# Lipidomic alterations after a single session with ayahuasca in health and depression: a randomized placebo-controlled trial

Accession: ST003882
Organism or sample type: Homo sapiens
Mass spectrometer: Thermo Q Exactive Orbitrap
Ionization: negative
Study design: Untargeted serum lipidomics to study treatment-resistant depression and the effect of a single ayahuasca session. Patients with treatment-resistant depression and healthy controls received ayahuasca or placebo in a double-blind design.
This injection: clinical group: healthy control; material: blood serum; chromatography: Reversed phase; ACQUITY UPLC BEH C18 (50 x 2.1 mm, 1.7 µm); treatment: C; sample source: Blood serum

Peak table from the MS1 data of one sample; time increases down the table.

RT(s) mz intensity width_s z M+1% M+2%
115 537.0165 1.9e6 4 1 16 -
115 209.0043 1.7e6 6 - - -
115 345.0155 1.7e6 4 1 9 -
115 358.9459 1.6e6 7 1 14 6
115 440.9490 1.2e6 6 1 17 -
115 522.9522 1.1e6 4 1 19 -
115 418.9670 1.1e6 7 1 17 -
115 427.0184 1.0e6 4 1 14 -
115 619.0196 1.0e6 4 1 18 -
115 402.9999 9.1e5 6 - - -
115 362.9817 9.0e5 5 - - -
115 797.0422 8.3e5 4 1 27 -
115 485.0029 7.4e5 5 - - -
115 381.0091 7.2e5 8 1 12 -
115 604.9554 7.1e5 4 1 26 -
115 444.9847 6.3e5 4 - - -
115 263.0126 6.2e5 6 - - -
115 701.0229 5.7e5 4 - - -
115 390.0005 5.4e5 4 - - -
115 280.9788 5.3e5 6 - - -
116 116.9725 1.2e6 9 - - -
116 200.9451 5.6e5 10 - - -
116 500.9160 5.2e5 7 1 20 -
117 276.9429 7.5e5 9 - - -
117 320.9969 7.5e5 7 - - -
117 418.9129 6.9e5 8 1 19 -
117 478.9338 5.6e5 8 1 17 -
117 254.9611 2.6e6 27 - - -
117 396.9306 7.6e5 14 1 22 -
119 119.9470 1.3e6 88 - - -
120 146.9659 2.1e7 206 - - -
120 233.1546 1.7e6 7 1 16 -
120 143.1076 1.3e6 23 - - -
125 155.0017 8.7e6 16 - - -
126 277.2173 2.7e6 6 1 17 2
132 227.2017 4.3e6 7 1 14 -
135 327.2330 1.4e6 6 1 22 -
138 156.9908 6.1e6 7 1 4 6
140 142.0202 2.1e6 22 - - -
143 143.1077 1.2e6 28 - - -
147 155.0017 8.3e6 364 - - -
150 253.2173 2.6e6 8 1 15 -
152 172.9578 1.3e7 193 - - -
161 303.2330 2.8e6 7 1 20 3
166 205.1597 1.3e6 6 1 15 -
166 292.9460 6.1e5 141 - - -
176 232.9246 5.5e6 188 - - -
177 374.8945 7.0e5 82 - - -
177 370.8687 8.3e5 120 1 28 18
178 292.8916 1.8e6 165 - - -
180 279.2330 2.8e7 7 1 20 2
180 361.2360 1.2e6 7 1 20 -
180 234.9215 5.3e5 142 - - -
180 375.2208 1.0e6 7 1 19 -
182 310.9021 1.9e6 164 - - -
182 233.9242 8.9e5 170 - - -
188 143.1077 1.3e6 39 - - -
189 301.1660 1.0e7 6 1 13 6
189 347.1714 5.4e5 6 1 20 -
189 337.1428 5.3e5 6 1 16 39
189 361.1872 1.0e7 6 1 19 6
193 167.9317 3.5e6 205 - - -
197 456.9954 8.5e5 38 1 14 -
201 270.9261 5.3e5 73 - - -
202 391.9082 9.4e5 118 - - -
203 364.8891 6.3e5 147 - - -
203 237.9924 5.2e5 22 - - -
204 201.0255 2.7e7 25 1 10 14
204 202.9875 3.2e6 251 - - -
204 187.0098 1.1e6 24 1 11 14
204 217.0389 6.8e5 49 1 11 -
204 238.9895 6.7e5 21 - - -
204 216.9921 5.7e5 62 - - -
205 218.0063 4.8e6 58 - - -
205 236.9922 3.7e6 24 - - -
205 283.0286 2.4e6 28 1 17 14
205 254.9486 2.2e6 22 - - -
205 220.9959 1.6e6 55 1 8 -
205 286.9120 2.3e6 185 - - -
206 359.0147 2.3e6 18 1 21 -
207 374.9921 2.9e6 37 - - -
207 219.0070 9.4e5 57 - - -
210 313.9310 2.8e6 163 - - -
212 288.9090 9.4e5 183 - - -
214 235.9535 1.2e6 201 - - -
216 208.9346 2.1e6 204 - - -
219 210.9317 8.6e5 186 - - -
222 305.2486 5.5e5 7 1 26 -
228 361.2596 2.4e6 7 1 23 3
235 169.9288 1.1e6 205 - - -
240 351.2208 1.3e6 8 1 20 -
241 255.2330 3.6e7 9 1 18 1
241 337.2361 1.2e6 9 1 19 -
266 363.2517 1.6e6 7 1 22 -
266 439.2376 5.5e5 6 1 31 -
267 281.2486 4.7e7 7 1 20 2
267 377.2364 1.9e6 7 1 19 -
289 307.2643 5.2e5 7 1 22 -
296 269.2488 1.7e6 7 1 17 -
302 389.3091 1.9e6 56 - - -
310 602.3464 7.1e5 9 1 31 -
311 375.1848 1.8e6 6 1 25 -
313 389.2910 1.3e7 6 1 23 3
313 365.2463 1.2e6 5 1 21 39
314 695.3121 2.9e6 6 1 38 11
319 546.2592 6.7e5 69 - - -
324 112.9857 1.1e6 24 - - -
324 489.2477 7.0e5 14 1 36 50
325 380.0326 6.9e5 10 - - -
325 537.3469 9.0e5 7 1 35 -
326 365.2464 3.0e7 6 1 20 33
326 451.2917 2.6e6 7 1 26 8
326 124.9914 2.0e6 10 - - -
326 317.0369 1.8e6 6 - - -
326 325.1843 1.6e6 9 1 20 7
326 311.1687 1.6e6 8 - - -
326 377.0581 6.9e5 6 1 27 -
326 389.4960 6.8e5 7 1 23 -
327 389.2910 3.2e8 6 1 24 4
327 375.2753 7.6e6 6 1 22 3
327 339.1999 8.3e5 10 1 31 -
328 293.1757 5.5e5 9 1 20 -
328 441.2630 1.1e7 9 1 25 35
328 353.0138 9.1e5 9 - - -
328 297.1529 5.4e5 10 - - -
330 112.9857 1.1e6 74 - - -
330 540.3213 5.5e5 7 1 35 -
331 519.2788 8.4e5 12 1 31 -
336 578.3464 2.9e6 10 1 30 8
352 283.2643 4.3e7 7 1 20 2
352 379.2522 1.7e6 6 1 21 -
352 365.2672 1.5e6 7 1 24 -
354 288.9091 6.6e5 119 - - -
365 169.9288 1.0e6 114 - - -
374 143.1077 1.4e6 200 - - -
375 235.9536 9.1e5 155 - - -
381 403.3065 6.8e5 6 1 25 -
382 554.3463 1.0e6 10 1 36 6
400 119.9470 9.6e5 117 - - -
420 313.9310 1.5e6 116 - - -
421 554.3463 8.4e6 12 1 30 6
421 636.3495 6.1e5 12 1 30 -
426 417.3222 7.7e6 7 1 24 4
426 393.2778 8.1e5 7 1 27 32
435 146.9659 1.9e7 114 - - -
435 167.9317 3.1e6 114 - - -
436 580.3621 1.2e6 13 1 38 -
445 519.2790 1.2e6 10 1 32 -
445 540.3210 6.8e5 12 1 39 13
446 417.2991 5.4e5 7 - - -
447 353.0137 1.1e6 8 1 23 35
447 380.0325 7.1e5 10 - - -
448 393.2779 2.3e7 7 1 24 32
448 420.2968 9.3e5 8 1 23 -
449 417.3222 1.8e8 7 1 26 4
449 441.2630 1.3e7 9 1 25 34
449 403.3065 5.4e6 7 1 23 4
449 618.2988 5.9e5 10 1 47 24
449 591.2796 5.6e5 8 1 51 -
449 112.9857 1.3e6 23 - - -
455 167.9317 2.7e6 28 - - -
458 146.9659 1.6e7 43 - - -
460 169.9288 8.3e5 29 - - -
476 547.2613 7.5e5 57 - - -
482 546.2590 2.2e6 60 - - -
483 762.5852 8.4e5 25 1 28 -
483 465.3348 5.3e5 11 - - -
486 311.2956 8.5e5 7 1 26 -
487 761.5815 1.6e6 34 - - -
489 489.2474 1.9e6 82 - - -
489 659.5504 7.9e5 5 1 53 31
489 686.5688 7.5e5 14 1 45 -
489 521.2372 7.2e5 82 1 34 -
490 468.2818 4.1e7 86 1 28 -
490 519.2399 1.5e6 55 - - -
490 471.2818 5.8e5 63 - - -
491 842.5921 6.7e5 49 - - -
495 844.6080 8.7e5 52 1 67 -
506 503.2138 1.3e6 7 1 32 -
507 443.2475 8.7e6 6 1 30 11
507 479.2241 1.9e6 7 1 26 37
507 465.3347 1.2e6 4 - - -
507 506.2429 1.2e6 6 1 43 18
509 846.6217 5.5e5 34 - - -
511 775.6130 5.4e5 5 1 67 -
513 853.5892 6.2e5 44 - - -
513 459.3280 6.2e5 29 - - -
516 547.3129 7.3e5 65 1 54 -
516 661.5258 1.1e6 37 1 47 -
517 683.5941 1.1e6 26 1 43 -
518 603.2510 7.7e5 46 - - -
519 445.3536 5.5e6 6 1 26 5
523 445.2574 6.2e5 33 - - -
524 479.3225 1.1e6 86 - - -
524 365.2663 5.9e5 35 - - -
524 389.3093 9.5e6 59 1 24 3
524 618.2989 5.8e6 10 - - -
524 519.2790 4.3e6 69 1 32 -
524 112.9856 2.3e6 68 - - -
524 124.9914 2.2e6 73 - - -
524 620.2978 1.1e6 14 1 39 -
524 496.3128 9.6e5 72 - - -
524 491.2437 8.3e5 75 1 43 -
524 490.2510 7.9e5 12 - - -
524 372.3040 7.8e5 6 1 23 36
525 441.2632 2.9e7 70 1 27 35
525 405.2861 7.3e6 68 - - -
525 591.2798 5.8e6 52 1 42 47
525 616.3261 4.7e6 102 1 44 18
525 470.2794 2.4e6 84 - - -
525 396.3480 1.7e6 5 1 26 -
525 539.3252 9.1e5 34 - - -
525 639.2643 8.2e5 9 1 41 63
526 452.2949 4.6e6 69 - - -
526 469.3113 7.4e5 55 - - -
527 885.5504 4.7e6 6 1 54 19
527 465.2801 1.2e6 23 - - -
528 689.5580 1.4e6 41 1 57 -
528 580.3387 8.1e5 5 1 29 -
528 585.3314 5.7e5 59 - - -
528 466.3443 5.6e5 68 - - -
529 465.3075 2.7e8 70 1 35 7
529 543.2848 2.4e6 60 1 39 -
529 494.3415 1.7e6 102 - - -
529 517.2657 1.5e6 5 1 39 -
529 453.2889 1.0e6 63 1 41 -
529 465.5751 5.3e5 9 - - -
530 406.2890 2.0e6 68 1 12 -
530 861.5502 1.3e6 6 1 51 -
531 465.3422 1.7e6 70 - - -
534 465.3349 1.1e6 7 - - -
538 543.2294 7.0e5 55 - - -
540 887.5659 7.7e5 7 1 62 -
542 564.3442 2.1e6 5 1 30 -
542 465.0424 5.3e5 37 1 36 -
545 451.2921 1.6e7 68 - - -
545 615.3241 1.1e7 100 - - -
545 493.3386 5.1e6 101 - - -
545 555.3030 2.5e6 102 1 43 -
545 465.2729 1.6e6 24 1 39 -
545 465.2802 1.3e6 22 1 41 -
545 601.3087 9.6e5 85 1 46 -
545 483.2637 8.9e5 58 - - -
545 507.4779 6.7e5 22 - - -
545 582.3766 6.6e5 12 1 30 -
550 112.9857 1.9e6 35 - - -
552 339.3267 5.9e5 9 - - -
556 864.5765 2.3e6 25 1 44 -
565 870.6236 5.5e5 41 - - -
566 473.3844 6.9e5 6 1 30 -
569 124.9914 1.7e6 12 - - -
577 146.9659 7.7e6 79 - - -
584 279.9178 5.8e5 3 - - -
591 167.9317 1.1e6 76 - - -
598 841.5797 1.6e6 15 1 32 -
599 582.3778 3.4e6 13 1 30 -
599 667.5999 2.8e6 15 1 45 12
599 643.5551 7.6e5 10 1 53 41
600 670.5745 1.2e6 9 1 36 9
602 840.5764 3.0e6 16 - - -
606 585.3295 1.5e6 7 1 46 19
607 619.3001 2.3e6 6 - - -
607 669.2963 2.1e6 7 1 43 18
607 639.2648 8.6e5 6 1 54 58
607 803.2624 7.1e5 9 - - -
607 802.2650 5.6e5 9 - - -
608 507.3544 2.0e7 17 1 34 -
608 317.0370 2.4e6 26 1 20 14
609 765.2876 7.0e5 15 - - -
610 510.3289 1.8e6 58 1 38 -
610 377.0582 1.1e6 21 - - -
610 801.2643 8.4e5 9 - - -
611 483.3099 1.3e6 30 - - -
611 137.0274 6.2e5 4 - - -
614 501.4165 6.3e5 6 1 35 -
616 353.0137 7.9e5 125 - - -
617 367.3583 9.1e5 12 1 25 -
620 434.8614 7.1e5 42 - - -
622 187.0099 5.6e5 47 - - -
622 868.6080 1.0e6 32 - - -
623 254.9488 1.6e6 45 - - -
624 310.9022 1.8e6 42 - - -
624 997.8290 8.0e5 7 1 61 -
624 234.9216 6.4e5 39 - - -
624 965.8510 1.5e6 6 1 59 28
624 406.2890 7.5e5 47 - - -
625 233.9242 1.0e6 39 - - -
625 591.5726 9.4e5 15 1 47 -
625 741.2976 9.0e5 12 1 70 63
625 414.8870 8.8e5 39 - - -
625 370.8689 5.2e5 40 - - -
626 374.8945 1.4e6 41 - - -
626 941.8062 5.7e5 7 1 57 -
627 154.9474 4.5e6 51 - - -
627 254.9611 1.5e6 52 - - -
627 521.2374 5.3e5 33 - - -
627 452.2950 2.1e6 42 - - -
627 232.9790 8.6e5 43 - - -
627 615.2702 7.3e5 11 1 51 -
627 660.3463 6.9e5 19 - - -
628 561.2875 6.2e5 34 - - -
628 768.3164 5.9e5 16 - - -
628 544.2867 5.5e5 34 - - -
629 675.2914 7.1e5 35 1 64 30
629 232.9247 5.7e6 45 - - -
629 442.2656 4.3e6 48 - - -
629 597.3497 8.6e5 11 1 40 -
629 633.3271 8.4e5 14 1 47 50
629 288.9092 6.1e5 35 - - -
629 543.2301 6.1e5 24 - - -
630 537.3471 1.1e8 32 1 41 13
630 540.3215 1.6e7 28 1 36 12
630 513.3024 1.0e7 26 1 36 43
630 523.3313 8.5e6 30 1 37 -
630 202.9875 4.3e6 58 - - -
630 477.3257 3.8e6 32 1 35 -
630 591.3181 2.4e6 30 1 37 -
630 657.3714 2.1e6 19 1 48 19
630 292.8917 2.1e6 37 - - -
630 444.2626 1.8e6 45 - - -
630 519.2404 1.3e6 34 - - -
630 470.2798 1.1e6 41 - - -
630 284.9906 1.1e6 59 - - -
630 292.9461 6.8e5 34 - - -
630 869.6113 6.3e5 29 - - -
630 661.3474 5.7e5 6 - - -
631 208.9347 2.2e6 44 - - -
631 318.9955 6.9e5 50 - - -
632 127.0013 2.8e6 49 - - -
632 291.0077 5.2e5 29 - - -
632 236.9923 2.5e6 64 - - -
632 525.3301 1.0e6 32 - - -
632 366.9935 8.0e5 49 - - -
632 381.3738 6.2e5 18 - - -
632 330.8928 5.5e5 44 - - -
633 566.3805 9.6e5 27 - - -
633 173.9575 8.2e5 42 - - -
633 547.3128 6.2e5 51 - - -
634 216.9943 5.4e5 74 - - -
634 142.0202 3.0e6 111 - - -
634 593.2771 1.6e6 23 - - -
634 669.2959 1.0e6 30 - - -
634 546.2590 7.7e5 34 - - -
634 392.9055 5.4e5 35 - - -
635 314.9280 2.1e6 45 - - -
635 543.2848 1.4e6 39 - - -
636 274.9718 1.2e6 49 - - -
636 390.9141 5.4e5 38 - - -
636 174.9547 5.4e5 47 - - -
637 441.2632 1.5e7 50 - - -
637 443.2597 6.0e6 46 - - -
637 381.0093 4.8e6 121 - - -
637 352.9292 2.2e6 51 - - -
637 286.9121 1.2e6 41 - - -
637 396.9309 1.2e6 45 - - -
637 217.0392 9.3e5 110 - - -
637 270.9262 9.2e5 47 - - -
637 210.9318 7.8e5 45 - - -
637 217.0140 5.5e5 48 - - -
637 141.0227 5.3e5 72 - - -
637 418.9132 5.2e5 46 - - -
637 374.9923 3.8e6 113 - - -
637 675.5207 1.2e6 5 1 37 -
637 219.0070 1.0e6 166 - - -
637 336.9098 7.4e5 30 - - -
639 605.4800 2.5e6 6 1 36 -
639 687.3098 7.1e5 35 - - -
639 451.4524 5.7e5 11 - - -
640 456.9956 1.7e6 103 - - -
640 741.3358 1.1e6 16 1 55 30
640 400.9987 7.5e5 54 - - -
640 218.9992 6.4e5 60 - - -
641 663.3198 3.4e6 21 1 51 60
641 690.3382 3.3e6 23 1 52 30
641 747.3310 1.4e6 25 1 62 40
641 673.3486 7.6e5 26 1 58 -
641 143.0211 6.3e5 64 - - -
641 581.4345 5.5e5 4 - - -
642 627.3425 3.2e6 24 1 53 31
642 465.4677 7.6e5 12 - - -
642 336.9644 6.4e5 35 - - -
642 375.9958 5.6e5 61 - - -
642 687.3640 1.0e7 23 1 49 -
642 565.3783 2.4e6 28 - - -
642 723.2865 9.0e5 15 1 52 -
642 762.5084 8.2e5 6 - - -
642 216.9921 6.1e5 185 - - -
643 633.6193 1.1e6 11 1 43 -
643 412.8955 7.3e5 47 - - -
644 299.0062 1.3e7 126 1 10 -
644 389.3094 4.8e6 128 - - -
644 215.0051 2.6e6 58 - - -
644 352.9488 5.4e5 44 - - -
644 819.5959 1.2e6 35 - - -
644 651.5209 1.0e6 5 - - -
644 250.9816 6.5e5 48 - - -
645 434.9322 7.8e5 46 - - -
645 611.3654 6.2e5 22 - - -
646 223.0200 3.3e6 97 - - -
646 395.3895 8.6e5 10 - - -
